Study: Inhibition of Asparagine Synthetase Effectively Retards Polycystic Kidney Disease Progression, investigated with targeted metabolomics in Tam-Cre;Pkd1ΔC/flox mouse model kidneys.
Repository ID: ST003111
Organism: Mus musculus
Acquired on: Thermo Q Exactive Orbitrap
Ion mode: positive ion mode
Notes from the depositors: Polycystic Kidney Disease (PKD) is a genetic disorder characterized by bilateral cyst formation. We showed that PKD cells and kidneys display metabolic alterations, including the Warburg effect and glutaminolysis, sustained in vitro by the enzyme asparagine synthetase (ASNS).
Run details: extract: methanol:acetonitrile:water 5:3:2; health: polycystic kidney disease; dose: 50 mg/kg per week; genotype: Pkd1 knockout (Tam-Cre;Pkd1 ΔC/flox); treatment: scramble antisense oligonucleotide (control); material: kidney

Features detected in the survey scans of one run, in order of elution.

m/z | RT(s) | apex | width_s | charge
143.082 | 40 | 2.3e5 | 2 | -
222.097 | 40 | 1.4e5 | 2 | -
97.028 | 41 | 1.4e5 | 2 | -
291.163 | 41 | 1.7e6 | 1 | 2
113.035 | 41 | 1.6e6 | 1 | -
233.113 | 41 | 1.6e6 | 1 | -
349.117 | 41 | 1.5e6 | 1 | -
284.099 | 41 | 1.5e6 | 1 | -
170.065 | 41 | 1.5e6 | 1 | -
88.022 | 41 | 1.4e6 | 1 | -
246.091 | 41 | 1.4e6 | 2 | -
241.155 | 41 | 1.2e6 | 1 | -
189.123 | 41 | 1.2e6 | 1 | -
119.016 | 41 | 1.1e6 | 1 | -
233.059 | 41 | 1.1e6 | 1 | -
145.050 | 41 | 1.1e6 | 1 | -
202.180 | 41 | 1.1e6 | 1 | -
136.062 | 41 | 1.1e6 | 1 | -
349.067 | 41 | 1.1e6 | 1 | -
656.138 | 41 | 1.0e6 | 1 | -
695.133 | 41 | 9.7e5 | 1 | -
144.102 | 41 | 9.6e5 | 1 | -
77.023 | 41 | 9.5e5 | 1 | -
243.183 | 41 | 9.3e5 | 1 | -
112.112 | 41 | 9.2e5 | 1 | -
304.175 | 41 | 8.9e5 | 1 | -
175.108 | 41 | 8.8e5 | 1 | -
320.091 | 41 | 7.5e5 | 1 | -
245.077 | 41 | 7.4e5 | 1 | -
343.161 | 41 | 7.0e5 | 1 | -
233.149 | 41 | 6.7e5 | 1 | -
133.061 | 41 | 6.7e5 | 1 | -
325.043 | 41 | 6.6e5 | 1 | -
275.160 | 41 | 6.6e5 | 1 | -
169.036 | 41 | 6.5e5 | 1 | -
205.100 | 41 | 6.3e5 | 1 | -
738.174 | 41 | 6.1e5 | 1 | -
133.032 | 41 | 6.1e5 | 1 | -
303.119 | 41 | 6.0e5 | 1 | -
263.124 | 41 | 5.7e5 | 2 | -
292.114 | 41 | 5.5e5 | 1 | -
219.097 | 41 | 5.4e5 | 1 | -
297.144 | 41 | 5.3e5 | 1 | -
178.134 | 41 | 5.1e5 | 1 | -
76.021 | 41 | 5.1e5 | 1 | -
389.239 | 41 | 5.0e5 | 1 | -
186.106 | 41 | 5.0e5 | 1 | -
147.044 | 41 | 4.9e5 | 1 | -
338.102 | 41 | 4.9e5 | 1 | -
247.042 | 41 | 4.7e5 | 2 | -
276.158 | 41 | 4.6e5 | 1 | -
393.169 | 41 | 4.6e5 | 1 | -
217.100 | 41 | 4.5e5 | 1 | -
260.160 | 41 | 4.3e5 | 1 | -
605.173 | 41 | 4.3e5 | 1 | -
294.861 | 41 | 4.2e5 | 1 | -
229.118 | 41 | 4.1e5 | 2 | -
291.155 | 41 | 3.9e5 | 1 | -
470.144 | 41 | 3.8e5 | 1 | -
205.120 | 41 | 3.7e5 | 1 | -
301.150 | 41 | 3.5e5 | 2 | -
286.140 | 41 | 3.5e5 | 1 | -
222.079 | 41 | 3.4e5 | 1 | -
212.103 | 41 | 3.3e5 | 1 | -
180.102 | 41 | 3.2e5 | 1 | -
185.590 | 41 | 3.2e5 | 1 | -
306.075 | 41 | 3.0e5 | 1 | -
306.130 | 41 | 2.9e5 | 1 | -
115.050 | 41 | 2.9e5 | 1 | -
308.587 | 41 | 2.7e5 | 1 | -
189.039 | 41 | 2.6e5 | 2 | -
491.157 | 41 | 2.6e5 | 1 | -
206.048 | 41 | 2.5e5 | 1 | -
176.038 | 41 | 2.3e5 | 6 | -
161.092 | 41 | 2.3e5 | 2 | -
173.092 | 41 | 2.3e5 | 2 | -
159.027 | 41 | 1.4e5 | 1 | -
120.081 | 41 | 1.7e6 | 1 | -
437.134 | 41 | 1.6e6 | 1 | -
202.078 | 41 | 1.4e6 | 76 | -
130.086 | 41 | 1.3e6 | 1 | -
298.097 | 41 | 1.3e6 | 1 | -
165.055 | 41 | 1.2e6 | 1 | -
146.027 | 41 | 1.2e6 | 1 | -
433.106 | 41 | 1.1e6 | 1 | -
394.164 | 41 | 1.0e6 | 1 | -
192.032 | 41 | 9.9e5 | 1 | -
314.091 | 41 | 9.7e5 | 1 | -
261.058 | 41 | 9.3e5 | 1 | -
302.196 | 41 | 9.2e5 | 1 | -
219.134 | 41 | 8.0e5 | 1 | -
278.572 | 41 | 7.9e5 | 1 | -
276.181 | 41 | 7.6e5 | 1 | -
371.604 | 41 | 7.3e5 | 1 | 2
195.123 | 41 | 6.7e5 | 2 | -
250.093 | 41 | 6.4e5 | 1 | -
203.139 | 41 | 5.9e5 | 1 | -
565.194 | 41 | 5.7e5 | 1 | -
561.193 | 41 | 5.5e5 | 2 | -
256.850 | 41 | 4.6e5 | 1 | -
